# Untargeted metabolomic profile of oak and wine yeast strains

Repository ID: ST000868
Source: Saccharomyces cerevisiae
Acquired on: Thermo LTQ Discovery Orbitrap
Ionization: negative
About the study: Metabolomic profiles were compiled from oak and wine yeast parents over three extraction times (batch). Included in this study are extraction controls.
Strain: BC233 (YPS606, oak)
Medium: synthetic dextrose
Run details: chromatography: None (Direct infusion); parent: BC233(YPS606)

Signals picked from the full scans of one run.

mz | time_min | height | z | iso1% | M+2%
289.034 | 0.21 | 3.5e4 | - | - | -
412.773 | 0.21 | 2.7e4 | - | - | -
367.106 | 0.22 | 1.7e6 | 1 | 12 | 2
174.078 | 0.22 | 7.4e4 | - | - | -
265.021 | 0.22 | 5.2e4 | - | - | -
472.885 | 0.22 | 4.0e4 | - | - | -
354.153 | 0.22 | 3.5e4 | - | - | -
266.005 | 0.22 | 3.4e4 | - | - | -
212.945 | 0.22 | 3.1e4 | - | - | -
366.110 | 0.23 | 4.0e5 | - | - | -
247.064 | 0.23 | 1.4e5 | - | - | -
147.050 | 0.23 | 5.9e4 | - | - | -
215.034 | 0.23 | 5.1e4 | - | - | -
306.088 | 0.23 | 4.0e4 | - | - | -
87.531 | 0.23 | 2.2e4 | - | - | -
359.120 | 0.23 | 3.0e5 | - | - | -
325.126 | 0.23 | 2.7e5 | - | - | -
161.046 | 0.23 | 1.3e5 | - | - | -
307.085 | 0.23 | 9.5e4 | - | - | -
156.991 | 0.23 | 8.4e4 | - | - | -
115.041 | 0.23 | 5.8e4 | - | - | -
104.036 | 0.23 | 5.7e4 | - | - | -
158.971 | 0.23 | 5.0e4 | - | - | -
216.125 | 0.23 | 4.7e4 | - | - | -
178.973 | 0.23 | 4.5e4 | - | - | -
281.979 | 0.23 | 3.6e4 | - | - | -
217.012 | 0.23 | 3.5e4 | - | - | -
173.094 | 0.23 | 3.1e4 | - | - | -
154.063 | 0.24 | 1.2e5 | - | - | -
344.033 | 0.24 | 6.5e4 | - | - | -
325.934 | 0.24 | 4.2e4 | - | - | -
201.039 | 0.24 | 3.4e4 | - | - | -
99.008 | 0.25 | 3.3e4 | - | - | -
202.904 | 0.25 | 3.0e4 | - | - | -
184.002 | 0.26 | 1.6e5 | - | - | -
143.036 | 0.26 | 1.4e5 | - | - | -
167.044 | 0.26 | 6.5e4 | - | - | -
311.296 | 0.26 | 4.0e4 | - | - | -
66.085 | 0.26 | 2.8e4 | - | - | -
179.057 | 0.27 | 8.4e5 | 1 | 4 | -
281.108 | 0.27 | 1.1e5 | - | - | -
141.018 | 0.27 | 9.2e4 | - | - | -
283.030 | 0.27 | 7.6e4 | - | - | -
228.920 | 0.27 | 7.5e4 | - | - | -
153.017 | 0.27 | 6.3e4 | - | - | -
131.036 | 0.27 | 4.1e4 | - | - | -
256.855 | 0.28 | 2.7e4 | - | - | -
197.041 | 0.28 | 2.0e4 | - | - | -
783.254 | 0.29 | 4.2e4 | - | - | -
252.886 | 0.30 | 5.2e4 | - | - | -
290.842 | 0.30 | 3.9e4 | - | - | -
264.162 | 0.31 | 2.7e4 | - | - | -
195.815 | 0.32 | 7.2e4 | - | - | -
147.068 | 0.32 | 4.6e4 | - | - | -
145.099 | 0.32 | 3.2e4 | - | - | -
192.994 | 0.35 | 1.8e5 | - | - | -
230.950 | 0.35 | 4.8e4 | - | - | -
127.038 | 0.35 | 3.9e4 | - | - | -
93.035 | 0.35 | 3.7e4 | - | - | -
94.981 | 0.36 | 1.6e6 | - | - | -
210.914 | 0.36 | 1.7e5 | - | - | -
195.087 | 0.36 | 9.8e4 | - | - | -
57.035 | 0.36 | 6.0e4 | - | - | -
150.948 | 0.36 | 4.6e4 | - | - | -
199.002 | 0.36 | 3.2e4 | - | - | -
344.823 | 0.36 | 2.9e4 | - | - | -
236.862 | 0.36 | 2.1e5 | - | - | -
116.960 | 0.36 | 1.8e5 | - | - | -
157.064 | 0.36 | 1.4e5 | - | - | -
320.844 | 0.36 | 1.1e5 | - | - | -
304.849 | 0.36 | 3.3e4 | - | - | -
173.105 | 0.37 | 1.7e5 | - | - | -
115.017 | 0.37 | 1.1e5 | - | - | -
132.937 | 0.37 | 5.0e4 | - | - | -
318.865 | 0.37 | 2.5e4 | - | - | -
317.025 | 0.39 | 3.5e4 | - | - | -
79.958 | 0.39 | 3.0e4 | - | - | -
180.953 | 0.39 | 2.5e4 | - | - | -
254.875 | 0.41 | 1.5e5 | - | - | -
276.854 | 0.41 | 1.2e5 | - | - | -
59.051 | 0.41 | 1.1e5 | - | - | -
304.870 | 0.41 | 8.4e4 | - | - | -
332.852 | 0.41 | 6.8e4 | - | - | -
680.259 | 0.41 | 4.5e4 | - | - | -
196.963 | 0.41 | 5.1e4 | - | - | -
159.007 | 0.42 | 1.2e5 | - | - | -
270.849 | 0.42 | 6.9e4 | - | - | -
299.202 | 0.42 | 2.7e4 | - | - | -
220.888 | 0.43 | 6.6e5 | - | - | -
76.970 | 0.43 | 5.3e5 | - | - | -
260.880 | 0.43 | 3.0e5 | - | - | -
180.989 | 0.43 | 2.3e5 | - | - | -
326.852 | 0.43 | 2.0e5 | - | - | -
160.950 | 0.43 | 1.9e5 | - | - | -
342.826 | 0.43 | 1.6e5 | - | - | -
302.927 | 0.43 | 1.3e5 | - | - | -
138.942 | 0.43 | 1.3e5 | - | - | -
182.932 | 0.43 | 1.2e5 | - | - | -
222.886 | 0.43 | 1.1e5 | - | - | -
214.976 | 0.43 | 8.9e4 | - | - | -
198.906 | 0.43 | 6.7e4 | - | - | -
318.901 | 0.43 | 6.3e4 | - | - | -
60.993 | 0.43 | 5.3e4 | - | - | -
382.818 | 0.43 | 4.2e4 | - | - | -
350.870 | 0.43 | 3.9e4 | - | - | -
195.812 | 0.44 | 6.1e4 | - | - | -
252.886 | 0.44 | 3.0e4 | - | - | -
292.954 | 0.45 | 5.5e4 | - | - | -
354.832 | 0.45 | 4.6e4 | - | - | -
278.966 | 0.45 | 3.2e4 | - | - | -
311.296 | 0.45 | 4.8e4 | - | - | -
166.937 | 0.45 | 2.9e4 | - | - | -
196.894 | 0.45 | 2.9e4 | - | - | -
211.061 | 0.46 | 5.0e4 | - | - | -
138.028 | 0.48 | 5.3e4 | - | - | -
263.028 | 0.48 | 5.1e4 | - | - | -
238.860 | 0.48 | 4.9e4 | - | - | -
366.845 | 0.48 | 4.8e4 | - | - | -
250.907 | 0.48 | 3.2e4 | - | - | -
699.520 | 0.50 | 3.7e4 | - | - | -
257.052 | 0.50 | 3.6e4 | - | - | -
485.779 | 0.50 | 4.7e4 | - | - | -
264.950 | 0.50 | 3.8e4 | - | - | -
297.244 | 0.50 | 2.7e4 | - | - | -
338.858 | 0.51 | 5.1e4 | - | - | -
230.950 | 0.51 | 4.3e4 | - | - | -
262.878 | 0.51 | 4.0e4 | - | - | -
250.145 | 0.51 | 3.6e4 | - | - | -
180.952 | 0.51 | 3.4e4 | - | - | -
139.025 | 0.52 | 3.3e4 | - | - | -
195.827 | 0.53 | 2.6e4 | - | - | -
399.840 | 0.54 | 4.2e4 | - | - | -
317.161 | 0.54 | 2.7e4 | - | - | -
264.161 | 0.55 | 3.4e4 | - | - | -
220.945 | 0.56 | 4.1e4 | - | - | -
66.085 | 0.57 | 2.7e4 | - | - | -
197.042 | 0.58 | 3.0e4 | - | - | -
166.937 | 0.58 | 2.5e4 | - | - | -
93.035 | 0.59 | 3.4e4 | - | - | -
485.791 | 0.61 | 5.2e4 | - | - | -
699.538 | 0.61 | 4.1e4 | - | - | -
162.961 | 0.61 | 3.8e4 | - | - | -
195.818 | 0.62 | 4.6e4 | - | - | -
327.302 | 0.62 | 4.3e4 | - | - | -
196.898 | 0.63 | 2.9e4 | - | - | -
214.940 | 0.64 | 2.8e4 | - | - | -
274.881 | 0.66 | 3.2e4 | - | - | -
257.052 | 0.67 | 3.6e4 | - | - | -
680.291 | 0.69 | 4.8e4 | - | - | -
336.899 | 0.70 | 3.1e4 | - | - | -
